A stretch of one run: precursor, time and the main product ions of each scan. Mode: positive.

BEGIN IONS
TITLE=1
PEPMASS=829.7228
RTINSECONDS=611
184.0734 36
261.2222 33
313.2732 28
517.4586 16
551.5009 87
573.4839 211
575.4974 21
601.5135 25
811.7153 80
829.7235 999
END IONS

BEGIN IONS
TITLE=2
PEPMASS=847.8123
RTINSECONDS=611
548.4745 257
549.4862 397
550.4893 730
552.5048 212
573.4856 481
574.4902 999
575.5023 351
576.5050 732
602.5206 164
830.7287 221
END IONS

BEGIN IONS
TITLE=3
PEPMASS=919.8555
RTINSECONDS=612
313.2722 192
575.4993 548
577.5155 999
597.4760 179
599.5012 133
601.5155 138
602.5197 290
607.5615 139
623.5025 515
859.6976 134
END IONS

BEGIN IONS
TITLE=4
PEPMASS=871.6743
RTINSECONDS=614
575.4996 999
599.5022 733
600.5027 166
601.5179 157
854.7335 154
855.7391 165
855.7560 234
856.7004 176
856.7321 222
856.7565 217
END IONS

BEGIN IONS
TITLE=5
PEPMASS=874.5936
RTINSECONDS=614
574.4904 278
575.4989 595
576.5043 999
577.5097 800
578.5206 217
599.5034 216
600.5063 650
601.5099 627
856.7429 177
857.7455 443
END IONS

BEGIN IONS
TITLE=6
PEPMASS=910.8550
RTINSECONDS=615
577.5177 999
589.5186 810
591.5338 185
599.5013 252
601.5167 328
611.5005 628
625.5157 271
637.5171 615
892.8392 276
893.7555 698
END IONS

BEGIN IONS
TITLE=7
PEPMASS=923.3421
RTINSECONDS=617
311.2377 64
313.2748 34
577.5168 999
578.5219 129
623.5013 234
649.5139 319
650.5187 38
903.7343 42
905.7551 136
906.7582 52
END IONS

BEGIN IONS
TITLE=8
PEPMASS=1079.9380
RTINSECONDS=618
184.0737 122
195.0354 21
327.2242 9
665.4988 23
665.5225 10
711.4903 18
795.6727 28
797.6855 22
1061.9349 17
1079.9348 999
END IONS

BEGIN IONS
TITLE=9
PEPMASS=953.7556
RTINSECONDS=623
577.5211 41
603.5298 105
604.5344 40
605.5382 41
625.5175 68
651.5294 42
653.5395 67
654.5433 50
936.7967 67
953.7514 999
END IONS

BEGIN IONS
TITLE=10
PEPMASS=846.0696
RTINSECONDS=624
221.0470 484
236.2348 375
237.2365 251
265.2767 530
266.2784 266
473.3285 531
588.6067 198
589.5825 198
743.6234 999
827.7283 937
END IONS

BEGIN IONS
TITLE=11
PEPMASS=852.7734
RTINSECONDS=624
554.5086 259
555.5204 110
576.5163 170
577.5087 265
578.5104 358
579.5212 249
580.5363 61
581.5302 98
817.6595 58
852.7792 999
END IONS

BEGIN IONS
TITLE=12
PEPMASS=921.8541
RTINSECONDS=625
263.2362 77
265.2532 97
339.2906 73
575.5027 64
599.5007 116
601.5176 999
603.5312 824
627.5464 76
883.7762 137
921.8566 358
END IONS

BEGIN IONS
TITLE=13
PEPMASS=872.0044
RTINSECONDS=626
262.2500 91
567.5203 201
573.5082 157
576.4932 135
586.4902 68
601.5187 319
615.6122 47
854.7239 82
854.7640 82
868.7389 999
END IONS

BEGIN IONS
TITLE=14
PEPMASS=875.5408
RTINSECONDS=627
263.2371 38
575.5019 630
576.5050 900
577.5179 619
578.5213 848
601.5186 595
602.5216 999
603.5331 88
604.5383 130
858.7541 218
END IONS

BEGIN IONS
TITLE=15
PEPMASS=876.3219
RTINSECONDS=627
575.5032 476
576.5057 919
577.5168 569
578.5205 860
579.5305 42
601.5197 447
602.5207 999
603.5300 94
604.5363 110
858.7640 184
END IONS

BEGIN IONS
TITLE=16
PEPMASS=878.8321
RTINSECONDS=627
576.5052 385
577.5102 639
578.5176 969
579.5209 999
580.5303 792
581.5336 366
603.5278 334
604.5283 876
605.5320 419
861.7772 231
END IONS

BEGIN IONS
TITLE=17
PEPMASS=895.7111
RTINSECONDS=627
262.2514 71
264.2682 213
265.2713 78
577.5184 60
597.4828 72
599.5056 69
613.6033 65
614.6275 159
615.6242 230
879.7418 999
END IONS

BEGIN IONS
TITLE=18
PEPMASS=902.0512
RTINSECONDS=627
577.5181 89
578.5217 152
599.5023 199
600.5060 373
601.5175 678
602.5207 999
603.5333 551
604.5356 848
628.5366 198
884.7761 527
END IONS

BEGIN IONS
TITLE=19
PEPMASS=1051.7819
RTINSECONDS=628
116.9689 34
195.0359 525
627.4247 40
705.5920 32
706.5958 95
719.5807 32
893.7372 47
955.7717 999
984.8039 25
1051.7769 449
END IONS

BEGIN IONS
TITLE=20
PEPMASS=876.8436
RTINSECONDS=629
563.5023 143
575.5019 245
576.5063 419
577.5154 999
578.5231 424
579.5241 621
602.5205 424
603.5276 834
605.5411 153
859.7675 114
END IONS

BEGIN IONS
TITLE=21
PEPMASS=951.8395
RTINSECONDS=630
311.2372 64
603.5324 104
604.5356 188
605.5491 600
606.5530 999
649.5172 136
650.5204 284
651.5321 117
652.5374 270
934.7910 275
END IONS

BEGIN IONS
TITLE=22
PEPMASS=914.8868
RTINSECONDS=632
591.5296 107
601.5151 837
603.5322 120
615.5322 999
617.5482 792
632.6283 376
634.6451 130
650.6419 113
896.8749 197
897.7858 258
END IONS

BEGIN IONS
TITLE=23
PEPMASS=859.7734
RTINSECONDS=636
265.2492 10
313.2716 10
529.4938 9
575.4976 8
577.5157 319
579.5295 20
603.5334 190
605.5409 9
841.7584 32
859.7706 999
END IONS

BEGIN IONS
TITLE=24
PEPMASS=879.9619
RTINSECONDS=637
577.5148 202
578.5200 611
579.5243 999
580.5272 764
581.5370 72
603.5320 58
604.5359 323
605.5400 648
606.5433 546
862.7830 58
END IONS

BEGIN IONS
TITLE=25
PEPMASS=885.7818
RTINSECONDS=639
527.4822 14
575.4980 12
577.5134 45
601.5165 108
603.5329 81
605.5430 29
629.5454 15
629.6395 11
867.7760 36
885.7869 999
END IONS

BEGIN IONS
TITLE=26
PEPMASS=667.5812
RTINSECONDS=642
135.1177 26
147.1174 34
161.1326 39
175.1480 19
243.2110 24
259.2423 15
287.2728 18
288.2774 14
369.3520 712
370.3557 999
END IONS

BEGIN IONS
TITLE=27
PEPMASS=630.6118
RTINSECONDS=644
250.2575 44
262.2509 317
262.2791 23
264.2749 45
280.2614 47
341.3048 26
612.6005 52
628.5944 70
628.6298 70
630.6177 999
END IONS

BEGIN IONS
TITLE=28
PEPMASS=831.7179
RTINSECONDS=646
151.0758 79
177.0938 31
191.1106 35
195.0410 21
205.1198 25
301.1357 14
403.1931 24
415.3595 379
431.3409 41
831.7141 999
END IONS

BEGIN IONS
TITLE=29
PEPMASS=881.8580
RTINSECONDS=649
551.5012 204
552.5059 295
578.5225 247
579.5264 566
580.5335 697
581.5397 418
582.5421 322
606.5518 232
607.5585 709
608.5633 999
END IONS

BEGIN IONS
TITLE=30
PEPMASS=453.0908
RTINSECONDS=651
217.0180 538
259.0647 999
315.0470 20
453.0917 257
END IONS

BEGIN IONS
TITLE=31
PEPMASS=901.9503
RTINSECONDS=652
253.2518 103
327.2912 59
577.6993 40
579.5308 999
580.3448 43
580.5530 214
580.9158 91
601.5151 58
602.5164 80
603.5331 56
END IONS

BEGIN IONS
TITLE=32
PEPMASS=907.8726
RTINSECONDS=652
59.0648 161
577.5176 441
578.5205 837
604.5454 161
605.5448 350
606.5495 443
607.5594 687
608.5654 999
633.5787 288
634.5853 776
END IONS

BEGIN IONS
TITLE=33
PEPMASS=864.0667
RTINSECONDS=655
563.5370 521
564.5410 822
577.5189 124
578.5107 107
578.5315 101
579.5258 31
589.5517 354
590.5575 999
846.7890 70
846.8026 119
END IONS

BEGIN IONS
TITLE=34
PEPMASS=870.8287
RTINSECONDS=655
573.4794 24
579.5273 18
580.5325 81
581.5379 283
582.5403 377
583.5448 235
597.4943 9
599.5036 15
601.5284 10
870.8234 999
END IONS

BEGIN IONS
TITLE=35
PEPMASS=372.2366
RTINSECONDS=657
116.9697 496
117.9736 189
124.1221 118
148.1200 166
149.1275 194
151.1424 196
184.8567 120
195.0354 999
196.0390 448
330.0127 427
END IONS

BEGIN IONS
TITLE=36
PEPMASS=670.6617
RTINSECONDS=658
147.1188 26
148.1239 21
161.1337 42
204.1862 19
243.2116 27
244.2159 24
259.2475 29
369.3519 397
370.3549 999
371.3579 705
END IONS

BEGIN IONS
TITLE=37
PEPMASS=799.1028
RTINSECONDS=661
217.0178 598
393.0341 34
411.0458 999
587.0627 70
605.0718 304
781.0718 32
799.0995 151
END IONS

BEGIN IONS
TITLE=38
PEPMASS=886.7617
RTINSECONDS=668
165.0910 136
429.3716 104
458.3950 17
589.5270 7
804.5434 14
883.9877 5
886.7650 999
END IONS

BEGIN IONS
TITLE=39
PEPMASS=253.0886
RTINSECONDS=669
59.0644 443
88.9387 26
114.9530 32
116.9689 798
134.9790 68
152.9893 27
195.0361 999
253.0893 82
END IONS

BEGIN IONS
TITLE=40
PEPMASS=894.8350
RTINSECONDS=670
579.5342 160
579.5574 132
597.5002 49
607.5710 396
699.4863 47
700.4888 194
829.6465 109
859.6966 144
877.7478 51
894.8434 999
END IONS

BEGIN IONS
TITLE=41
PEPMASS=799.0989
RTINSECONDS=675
217.0179 570
393.0362 29
411.0470 999
587.0569 75
605.0746 300
781.0822 27
799.1026 146
END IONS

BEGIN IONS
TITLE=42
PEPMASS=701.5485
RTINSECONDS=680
184.0740 27
254.2536 7
333.2020 70
537.4971 7
563.4482 44
581.5460 49
603.5156 69
701.5477 999
END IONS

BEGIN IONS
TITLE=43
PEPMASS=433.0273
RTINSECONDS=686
116.9688 19
195.0362 33
196.0386 14
217.0175 108
237.0807 21
238.0847 18
238.9997 999
239.0895 39
433.0274 301
END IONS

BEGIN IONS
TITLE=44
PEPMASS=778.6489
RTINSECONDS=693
221.0471 213
461.2918 71
473.3290 316
489.3230 44
491.3371 42
713.5696 36
725.6151 90
743.6204 999
761.6339 134
778.6579 773
END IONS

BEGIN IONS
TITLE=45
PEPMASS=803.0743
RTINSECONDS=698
217.0186 46
393.0357 999
591.0429 16
609.0472 454
803.0690 372
END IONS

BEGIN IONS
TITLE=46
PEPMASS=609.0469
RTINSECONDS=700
217.0164 129
306.9271 12
350.9855 19
393.0359 999
548.9422 24
609.0450 165
END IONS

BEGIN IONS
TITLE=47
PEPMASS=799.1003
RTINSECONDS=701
217.0175 539
393.0345 28
411.0457 999
587.0543 71
605.0737 311
781.0823 25
799.0999 161
END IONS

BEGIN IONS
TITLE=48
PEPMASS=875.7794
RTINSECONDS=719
575.5018 97
576.5052 175
577.5178 68
578.5209 133
601.5151 78
602.5215 173
799.6267 71
815.6575 97
857.7026 76
875.7858 999
END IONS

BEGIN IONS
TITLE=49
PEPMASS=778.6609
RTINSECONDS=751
193.0167 31
221.0483 231
237.0433 31
461.2924 66
473.3293 298
725.6088 116
743.6202 999
760.6456 40
761.6324 101
778.6577 753
END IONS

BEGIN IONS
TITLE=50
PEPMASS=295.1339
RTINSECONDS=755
59.0638 11
114.9523 13
116.9690 562
134.9786 62
152.9902 23
195.0360 883
237.0830 999
295.1360 39
END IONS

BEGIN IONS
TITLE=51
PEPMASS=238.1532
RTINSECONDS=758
88.9382 77
114.9523 44
116.9687 999
117.9718 514
134.9791 91
135.9833 45
195.0358 385
196.0398 879
196.1442 46
238.1546 85
END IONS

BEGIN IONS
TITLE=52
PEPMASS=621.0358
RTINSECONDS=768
217.0199 32
232.9828 108
324.9085 212
366.9550 30
427.0117 914
445.0189 95
518.9447 31
577.0269 33
603.0300 516
621.0397 999
END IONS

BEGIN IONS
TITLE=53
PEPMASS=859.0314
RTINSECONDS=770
448.9920 119
662.8964 13
665.0037 999
856.3398 14
859.0325 442
END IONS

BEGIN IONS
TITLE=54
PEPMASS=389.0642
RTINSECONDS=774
116.9689 315
134.9789 56
152.9889 28
195.0365 999
329.0074 18
371.0543 170
389.0646 61
END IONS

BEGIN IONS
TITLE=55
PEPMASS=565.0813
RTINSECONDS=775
116.9683 32
195.0357 252
268.9492 32
295.0001 13
310.9968 56
329.0071 144
353.0431 32
371.0537 999
565.0809 102
END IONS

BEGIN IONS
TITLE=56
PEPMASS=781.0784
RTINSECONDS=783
324.9233 22
411.0409 111
484.9281 23
484.9501 30
500.9502 38
502.9630 31
545.0115 36
587.0522 999
781.0848 335
END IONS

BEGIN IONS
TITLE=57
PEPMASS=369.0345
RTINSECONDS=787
116.9683 184
157.0010 71
193.0226 210
195.0360 449
308.9871 33
326.9909 205
369.0389 999
END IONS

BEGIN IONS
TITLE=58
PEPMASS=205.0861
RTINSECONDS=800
145.0086 999
149.0225 95
170.0959 203
188.0938 36
END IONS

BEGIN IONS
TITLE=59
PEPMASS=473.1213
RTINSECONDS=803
116.9690 208
195.0354 999
201.0429 22
237.0802 213
279.0923 758
390.9718 213
473.1254 435
END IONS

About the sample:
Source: Homo sapiens
This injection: method: QTOF positive mode; material: plasma
Project: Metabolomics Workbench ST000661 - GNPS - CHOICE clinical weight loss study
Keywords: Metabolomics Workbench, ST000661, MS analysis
